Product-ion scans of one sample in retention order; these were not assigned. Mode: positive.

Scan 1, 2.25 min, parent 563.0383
120.077 2
173.080 2
186.074 2
205.994 2
217.064 2
222.013 2
251.103 2
253.996 2
291.118 4
291.159 2
292.113 2
292.946 2
293.015 100
293.166 2
294.016 11
295.007 15
296.021 3
310.968 2
311.021 9
313.021 3
319.030 2
327.791 2
340.048 2
344.999 4
363.001 2
388.093 2
430.687 2
438.682 2
449.114 2
453.113 2
463.235 2
471.556 2
495.993 2
533.299 2
534.064 2
560.241 2

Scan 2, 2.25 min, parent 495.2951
107.049 4
119.048 6
122.031 4
133.064 7
138.054 9
147.014 4
147.045 50
195.110 7
203.112 4
204.105 9
207.100 4
214.194 6
215.204 4
260.969 5
270.151 5
271.034 12
277.184 6
295.112 5
315.110 4
315.163 5
327.077 4
333.236 6
349.256 7
353.169 5
360.200 5
360.231 7
365.228 5
374.787 4
375.240 14
376.227 6
420.042 4
423.509 5
441.026 5
444.995 5
492.217 5
495.296 100

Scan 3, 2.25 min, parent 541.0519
118.018 9
154.076 6
156.009 48
156.077 7
159.000 5
162.064 8
218.071 7
245.147 6
249.074 5
261.174 6
269.133 7
271.034 100
272.034 7
273.029 22
274.033 5
274.152 5
278.152 6
304.085 6
311.303 5
321.964 6
337.105 5
346.695 6
368.126 6
378.078 5
400.195 7
404.421 6
410.135 6
413.043 5
418.962 5
464.981 5
479.049 8
479.579 8
482.133 7
506.239 5
539.152 8
539.281 8

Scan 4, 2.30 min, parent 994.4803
169.135 15
186.073 12
217.121 13
266.186 11
270.109 9
294.180 37
314.170 41
315.182 12
340.148 9
367.168 9
391.235 15
421.231 11
427.977 9
476.789 9
493.287 10
497.732 10
536.188 14
567.758 9
596.477 9
607.340 24
609.349 15
612.479 12
664.391 19
665.373 10
681.332 11
682.327 9
765.610 11
793.506 9
803.160 9
806.018 11
814.159 10
820.554 9
841.786 10
904.090 9
933.421 10
994.489 100

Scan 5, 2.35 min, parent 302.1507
84.042 6
91.052 7
105.031 6
116.068 18
118.066 6
130.064 17
131.072 8
132.056 8
132.079 30
134.089 7
142.061 7
144.077 10
151.150 10
159.091 100
160.094 23
161.098 6
170.058 13
171.077 16
172.075 12
179.038 6
195.144 7
197.039 8
221.138 5
232.932 6
234.777 8
244.101 6
257.132 19
261.953 6
264.956 7
280.110 5
285.084 6
285.125 88
286.125 15
288.959 7
300.214 6
302.153 68

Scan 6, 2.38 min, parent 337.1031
86.096 3
118.066 4
133.052 5
150.066 4
159.079 4
160.924 3
161.056 4
175.112 4
199.137 2
204.091 2
207.066 3
230.954 2
239.974 3
239.998 3
258.114 4
268.048 3
269.040 3
287.994 4
292.882 2
295.314 6
299.106 3
302.987 3
312.934 2
316.362 4
327.172 6
333.155 2
337.106 100

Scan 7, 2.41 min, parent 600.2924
106.049 4
112.108 5
123.043 4
147.043 43
156.960 5
204.102 14
209.099 4
240.055 3
250.038 5
273.019 4
273.169 4
274.188 8
275.172 4
292.202 7
314.170 4
326.055 4
377.356 4
398.034 4
419.867 5
422.053 5
426.084 5
449.172 4
451.534 4
454.259 8
471.770 4
477.817 5
501.577 4
506.116 9
512.275 4
527.127 4
529.189 9
564.480 4
595.125 5
598.239 4
598.616 5
600.289 100

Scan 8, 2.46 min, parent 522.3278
84.079 5
122.024 6
136.080 6
183.115 5
183.146 9
208.066 9
215.139 11
239.029 5
265.113 4
271.013 4
275.103 4
312.194 40
313.201 8
319.735 4
322.153 4
330.110 4
335.276 6
340.986 4
359.986 5
362.870 5
363.040 4
379.199 5
409.250 14
410.152 5
418.180 5
422.023 5
431.106 8
436.974 5
442.273 5
449.948 5
460.007 6
461.998 7
472.873 6
478.678 7
510.229 5
522.328 100

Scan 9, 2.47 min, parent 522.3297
86.097 6
116.063 4
126.056 5
167.116 7
183.149 20
203.102 6
209.081 6
210.162 4
211.145 13
213.132 5
215.140 28
216.150 4
218.997 3
247.070 4
277.152 3
286.183 5
308.216 3
309.208 4
312.193 54
313.200 5
314.178 4
352.207 4
407.063 3
409.250 23
410.241 9
411.464 3
425.155 4
437.683 4
438.155 3
441.697 3
448.696 3
485.222 4
508.016 4
520.074 3
520.687 4
522.331 100

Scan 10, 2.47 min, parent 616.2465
125.994 32
143.098 32
145.028 38
162.057 87
164.961 26
177.053 46
189.108 25
212.918 36
227.927 42
238.977 30
243.951 33
245.935 100
247.937 70
248.914 34
248.979 26
263.001 32
265.942 28
269.939 60
275.065 26
285.949 41
287.942 25
289.945 86
290.934 38
313.945 30
329.959 34
331.955 42
391.983 29
393.974 94
413.980 53
475.995 58
533.030 26
539.997 54
557.986 26
558.030 26
562.359 29
616.243 98

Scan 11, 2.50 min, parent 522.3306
126.056 8
145.054 2
162.058 2
183.154 10
184.156 4
195.117 6
211.140 16
212.144 2
215.138 20
228.060 2
233.144 2
284.984 2
304.879 2
308.178 3
308.207 8
309.185 2
312.193 51
313.193 10
314.176 2
314.214 3
373.230 3
375.967 3
379.275 2
383.861 3
409.206 4
409.244 18
410.247 7
415.231 2
424.181 2
432.097 2
433.007 2
472.702 3
483.208 3
490.980 2
520.718 2
522.330 100

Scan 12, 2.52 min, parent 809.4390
168.075 10
181.091 17
199.110 28
204.087 13
215.141 56
221.094 8
227.116 10
245.115 8
265.094 11
286.182 9
296.167 10
327.037 10
367.203 18
382.879 9
383.228 17
384.257 9
428.249 10
453.144 10
466.789 9
493.285 14
494.278 12
510.485 9
537.312 11
543.620 9
559.207 9
567.330 10
581.325 10
582.326 9
608.119 9
657.158 10
674.465 11
754.056 10
766.979 13
806.753 9
807.329 10
809.442 100

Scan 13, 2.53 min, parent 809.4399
138.053 14
151.037 10
181.096 22
186.028 11
192.031 10
195.078 12
199.106 14
209.092 16
215.140 100
312.148 10
339.200 12
367.195 24
368.200 10
382.898 10
392.980 9
397.214 9
426.062 12
467.006 9
481.201 11
493.278 11
495.312 12
515.293 9
520.617 10
533.105 9
567.329 13
567.407 17
581.332 15
582.362 10
596.618 10
600.245 10
621.218 9
659.053 10
674.806 10
726.311 10
784.069 9
809.440 67

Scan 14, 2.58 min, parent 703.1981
97.026 5
110.009 4
120.088 4
127.035 7
162.055 100
163.057 13
190.050 41
191.048 10
204.063 5
204.087 7
208.061 24
209.062 9
210.115 4
224.069 4
224.993 4
280.054 5
292.682 4
316.083 10
321.064 4
334.092 12
352.098 7
409.049 4
427.104 4
427.140 5
437.505 4
450.657 5
494.137 4
622.017 5
644.010 10
652.628 4
659.583 4
667.188 9
668.177 5
671.062 4
701.353 4
703.198 39

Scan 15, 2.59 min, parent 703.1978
126.053 4
130.060 4
138.056 7
144.064 4
148.043 4
162.055 100
163.058 8
190.053 32
191.055 8
203.816 5
208.059 15
215.139 5
227.100 5
262.072 5
280.168 4
290.112 8
292.101 4
316.086 17
334.094 15
335.137 4
352.103 12
381.109 4
435.672 4
472.455 4
531.096 4
536.955 4
541.156 4
602.884 4
620.377 4
622.031 5
641.532 4
644.017 14
667.190 9
685.563 4
687.201 5
703.203 50

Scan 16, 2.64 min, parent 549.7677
102.054 13
144.063 11
145.053 10
167.083 11
171.112 11
175.113 11
189.092 10
197.131 9
211.139 9
217.082 9
217.114 16
245.150 17
256.075 9
267.825 9
273.127 11
316.205 10
324.193 11
342.169 17
342.204 100
343.203 35
389.134 17
398.965 9
408.045 10
409.144 10
412.869 11
448.039 9
452.952 9
454.761 12
459.323 9
463.139 9
484.422 10
486.219 10
497.342 9
498.300 10
513.161 9
518.611 11

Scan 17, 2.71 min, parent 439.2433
119.047 17
129.138 3
146.164 4
147.011 2
147.044 87
148.044 7
172.145 3
187.146 2
201.052 2
204.103 61
205.108 6
206.983 2
221.127 8
222.133 6
257.168 3
274.169 2
274.197 13
275.177 22
276.185 4
292.067 2
292.203 100
293.210 13
294.209 3
318.180 2
323.095 7
360.064 2
367.168 3
420.224 3
421.211 4
422.164 12
423.176 4
425.055 3
430.235 3
431.779 3
437.151 3
439.240 59

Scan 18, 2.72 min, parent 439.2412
85.029 3
119.050 22
120.052 4
129.142 2
146.166 5
147.044 100
148.049 12
201.053 25
203.120 4
204.103 71
205.107 11
218.116 3
220.052 2
221.129 11
237.093 3
256.061 3
263.068 4
265.083 2
274.192 4
275.175 16
276.181 3
291.065 3
292.066 4
292.150 2
292.202 93
293.203 12
294.208 3
297.113 2
298.115 3
318.180 3
323.094 17
368.181 2
421.210 5
422.164 10
423.159 3
439.242 66

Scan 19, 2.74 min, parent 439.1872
86.096 4
112.114 3
119.050 12
146.162 2
147.044 59
148.047 16
149.051 2
201.056 29
202.054 3
203.120 5
204.102 47
205.105 10
206.103 2
218.118 7
221.126 3
256.060 9
257.067 4
263.069 5
274.194 10
275.176 11
281.082 2
291.064 2
292.203 100
293.209 17
296.108 3
298.110 4
313.102 2
323.094 8
324.091 3
345.204 2
421.209 4
422.114 3
422.153 11
423.167 3
437.228 3
439.184 88

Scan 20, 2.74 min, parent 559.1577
125.130 5
137.060 4
145.095 4
162.055 100
163.015 4
163.058 16
190.048 30
190.963 5
191.053 10
197.019 4
201.062 4
203.092 5
208.061 56
222.135 8
226.117 5
232.076 5
262.049 6
262.072 5
298.069 5
316.077 13
318.098 8
334.092 34
335.100 6
337.116 5
352.108 13
380.668 5
431.094 6
468.022 5
481.503 5
493.747 5
510.142 6
524.742 5
537.713 5
557.219 8
557.260 4
559.150 9

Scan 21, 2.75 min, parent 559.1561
109.026 3
116.053 4
118.067 3
158.083 3
162.028 4
162.055 100
163.059 11
177.062 5
178.133 3
183.117 3
190.049 36
203.121 3
208.058 62
209.068 3
217.127 4
250.072 3
258.076 3
264.020 5
298.073 3
316.089 10
328.042 3
334.093 31
335.093 18
352.102 19
353.110 7
412.338 3
424.106 3
446.660 3
450.778 3
473.151 3
508.762 3
551.703 3
555.632 5
556.147 5
557.220 4
559.161 27

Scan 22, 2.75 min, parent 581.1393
131.089 9
136.080 7
141.108 8
151.039 7
167.090 7
177.056 8
204.092 7
215.141 12
226.953 7
230.042 9
246.126 7
254.015 7
254.071 7
260.073 9
273.169 9
278.025 10
301.131 7
342.941 8
371.204 15
404.171 8
407.157 7
408.076 8
410.060 7
429.092 9
466.546 9
477.978 9
496.075 7
503.872 7
512.603 7
515.896 9
529.982 11
540.941 7
563.086 12
579.290 9
579.513 8
581.139 100

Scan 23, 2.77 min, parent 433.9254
85.032 1
86.094 4
91.054 3
110.068 2
119.048 18
126.053 2
129.142 4
147.044 100
156.075 5
175.040 1
183.134 2
183.152 1
195.110 3
203.122 2
204.102 64
205.101 1
211.147 2
218.116 4
221.127 9
266.193 1
274.160 1
274.188 6
275.176 19
292.202 47
294.179 3
321.185 1
322.202 1
367.161 1
378.750 1
396.224 1
396.901 1
417.181 1
421.212 2
431.116 1
431.226 1
433.930 1

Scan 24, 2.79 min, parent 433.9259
91.056 2
112.110 2
119.048 16
129.137 1
146.165 2
147.043 100
155.119 1
156.076 4
203.121 4
204.102 57
204.140 1
205.104 1
207.063 1
221.124 4
274.192 6
275.176 17
292.203 43
351.103 1
363.238 1
391.231 1
396.228 1
420.228 1
421.211 3

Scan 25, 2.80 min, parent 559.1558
84.080 3
97.027 4
118.087 5
126.056 3
129.990 3
151.993 3
162.055 100
163.056 9
190.048 25
191.057 3
203.088 3
208.001 3
208.060 19
209.061 5
212.103 3
228.116 3
270.857 3
282.028 4
304.986 3
315.075 2
316.076 4
329.068 3
334.094 17
340.380 3
352.102 28
359.170 2
374.086 4
399.069 3
425.148 3
432.887 2
443.987 3
481.070 3
502.594 3
545.944 3
550.163 3
559.152 3

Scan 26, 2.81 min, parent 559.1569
109.025 11
118.083 5
126.054 6
127.042 4
138.058 5
147.034 6
160.098 4
162.055 100
163.014 4
163.057 6
177.060 10
187.022 4
190.050 14
191.053 7
208.061 42
209.067 6
235.135 4
285.089 4
305.021 5
308.012 4
316.084 9
334.090 35
335.088 6
340.926 4
348.156 4
352.101 27
353.108 10
458.165 6
467.258 5
493.936 4
516.965 4
541.634 6
551.209 5
557.160 5
557.224 5
557.269 5

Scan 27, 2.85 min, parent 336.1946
86.094 64
95.082 32
120.079 100
121.085 31
142.996 23
147.041 22
149.065 22
167.022 23
174.059 30
178.969 30
199.086 18
203.105 37
206.952 27
211.995 24
217.084 24
222.948 29
223.108 54
225.938 33
233.027 22
234.159 19
243.110 42
255.060 60
255.088 54
256.042 22
262.171 32
276.060 28
301.117 21
303.030 24
303.073 30
305.033 40
308.187 22
313.198 28
314.150 28
329.975 26
331.206 23
336.192 32

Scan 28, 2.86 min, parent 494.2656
128.107 75
129.106 9
132.052 9
138.055 12
145.026 8
146.032 8
147.043 56
177.057 35
201.067 8
204.101 19
206.168 8
234.115 12
262.981 9
265.094 9
268.079 8
275.173 10
276.181 14
283.115 8
335.971 10
338.078 8
347.047 11
348.232 23
353.982 12
356.285 10
386.967 15
403.206 9
407.032 9
412.318 9
418.737 13
427.099 14
432.073 10
442.795 8
473.664 9
486.160 8
491.785 11
494.261 100

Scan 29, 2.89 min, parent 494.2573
86.098 8
112.111 8
119.046 9
120.057 8
128.103 33
145.028 33
147.043 67
148.048 11
177.055 100
188.923 9
197.090 10
200.103 9
204.104 28
223.074 8
233.126 19
234.118 22
251.136 10
259.212 8
302.097 9
304.199 15
305.186 9
309.030 9
322.213 79
345.102 8
348.228 58
349.230 8
349.263 12
380.079 8
390.047 10
395.988 9
411.704 10
419.204 9
435.460 10
450.980 9
469.014 9
494.265 94

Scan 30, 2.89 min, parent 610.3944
110.057 9
133.104 13
147.116 9
159.117 9
165.100 8
176.992 11
177.052 11
178.125 15
233.067 11
233.188 9
240.055 10
241.065 9
255.212 9
264.017 17
285.074 14
318.097 8
340.224 9
355.082 9
357.087 10
372.850 9
390.044 8
421.416 10
435.276 13
467.654 9
515.450 9
545.333 14
553.755 10
570.624 10
592.388 71
593.395 16
594.809 8
602.586 9
607.206 8
607.631 8
607.743 9
610.401 100

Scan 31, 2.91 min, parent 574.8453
186.085 7
195.112 15
211.143 20
212.144 7
223.073 7
253.116 6
267.945 6
268.083 8
286.981 6
291.190 7
297.116 9
300.193 9
312.193 14
313.194 9
318.700 8
337.970 6
344.062 8
351.133 9
362.709 7
390.980 8
393.202 6
405.251 7
409.248 17
414.124 7
432.242 11
432.416 8
446.166 7
458.357 8
481.074 8
500.187 7
506.921 7
508.021 7
515.598 7
518.811 7
543.247 8
574.847 100

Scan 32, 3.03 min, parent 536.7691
86.057 3
104.013 4
112.075 3
133.050 4
142.072 2
161.136 4
163.066 3
166.017 3
174.140 3
307.144 4
309.206 3
320.118 3
322.695 3
345.891 3
353.089 5
358.094 3
367.862 4
391.103 4
391.379 3
393.102 3
400.002 3
422.288 2
435.837 2
442.090 3
456.205 4
479.144 4
485.120 4
507.613 3
527.592 3
527.764 100
528.264 47
528.482 3
528.729 4
528.775 28
529.256 16
529.707 3

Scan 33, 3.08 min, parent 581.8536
126.056 7
131.058 8
177.056 10
177.111 8
183.147 16
208.084 9
211.144 26
215.136 17
240.082 9
267.196 7
312.194 17
313.193 9
327.968 10
369.729 7
370.210 10
391.239 10
409.244 31
422.784 7
428.127 7
440.458 7
447.005 8
469.653 8
474.790 7
476.773 7
477.271 13
493.142 7
496.577 8
504.314 7
516.983 7
522.905 12
525.328 11
535.750 7
542.472 9
545.345 10
579.358 7
581.854 100

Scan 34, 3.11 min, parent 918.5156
126.126 49
164.034 69
265.101 61
281.069 59
307.000 53
324.128 67
381.075 96
433.950 55
441.193 55
462.927 51
477.888 55
571.504 61
582.874 53
592.615 61
607.672 61
623.597 55
662.833 51
688.960 71
692.144 61
699.971 59
713.287 53
726.599 69
737.559 51
744.053 65
761.670 51
781.054 51
783.523 55
785.799 55
791.492 59
808.077 53
818.452 67
866.826 65
900.507 100
901.491 88
916.235 53
916.461 65

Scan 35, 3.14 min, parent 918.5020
162.131 11
204.087 5
230.040 6
258.955 5
392.091 5
452.134 6
472.041 5
492.561 5
515.528 6
526.180 6
531.212 6
576.291 5
577.597 7
615.047 5
622.024 8
642.745 5
645.596 5
659.552 6
660.425 5
662.012 7
670.711 6
697.602 7
718.009 5
760.517 5
773.042 5
822.136 5
824.058 7
835.854 5
883.419 5
900.467 6
901.433 7
901.520 7
916.246 9
916.477 6
916.766 7
918.503 100

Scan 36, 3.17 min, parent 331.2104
85.962 4
109.100 5
149.062 17
150.087 4
153.079 3
155.109 3
171.136 6
175.108 4
180.105 4
186.039 5
199.025 6
202.017 5
222.055 4
226.053 4
230.158 5
231.054 3
249.979 4
253.125 6
256.024 4
267.056 4
273.978 3
280.875 5
283.034 5
285.053 3
286.125 5
288.079 3
292.812 7
296.262 6
301.157 3
304.021 5
304.273 7
312.158 5
329.158 4
329.198 14
331.209 100

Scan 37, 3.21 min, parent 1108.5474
161.063 7
163.063 9
177.055 7
187.153 10
259.082 7
273.223 13
309.033 7
383.294 9
395.318 8
444.087 9
461.092 10
481.175 7
523.847 7
536.434 7
552.230 7
627.126 8
687.751 8
763.155 8
764.541 7
783.919 10
787.516 7
798.646 7
901.924 8
913.623 7
922.248 8
931.395 7
952.257 7
996.206 9
1030.493 16
1040.009 7
1048.484 12
1049.534 36
1050.529 10
1065.273 7
1090.518 7
1108.547 100

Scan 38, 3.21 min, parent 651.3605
161.132 30
162.055 39
178.130 34
190.053 17
255.204 23
264.125 18
314.997 17
337.108 23
341.187 28
359.192 17
367.115 17
400.444 20
432.499 17
435.280 45
486.590 17
509.908 18
516.150 17
529.938 18
536.467 20
541.367 23
545.342 21
567.318 38
574.370 21
575.369 17
592.384 100
593.392 46
608.810 19
615.350 19
616.660 19
618.811 21
633.366 29
635.411 26
647.718 19
648.291 18
649.131 18
651.351 18

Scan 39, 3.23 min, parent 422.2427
81.067 9
86.099 9
119.047 16
127.137 8
129.056 10
130.056 8
131.042 11
141.102 8
147.042 18
148.046 8
188.110 29
199.222 11
204.103 14
259.201 9
271.064 11
274.033 8
274.094 8
274.206 13
276.206 33
290.062 8
301.156 8
331.211 18
337.122 10
339.090 8
343.121 12
345.007 9
360.974 9
378.098 8
381.024 9
383.011 10
384.009 14
390.121 8
402.910 8
405.252 11
418.875 13
422.245 100

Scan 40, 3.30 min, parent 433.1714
110.068 6
111.078 9
116.066 8
124.088 8
132.009 7
172.004 8
175.032 7
175.088 7
184.012 6
186.131 9
191.003 7
198.009 7
215.082 8
217.070 7
219.020 8
253.125 7
259.117 8
262.279 7
264.117 8
266.975 7
269.059 8
271.015 7
292.122 14
294.178 6
318.105 7
321.660 7
325.089 8
331.221 10
357.821 11
371.068 7
395.031 10
413.092 8
417.149 6
419.133 8
431.260 8
433.172 100

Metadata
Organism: Homo sapiens
Acquired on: impact
Method: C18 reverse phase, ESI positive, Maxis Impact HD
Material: feces
Clinical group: healthy
Extract: ethanol-water (9:1)
Title: Malawi Legume Study
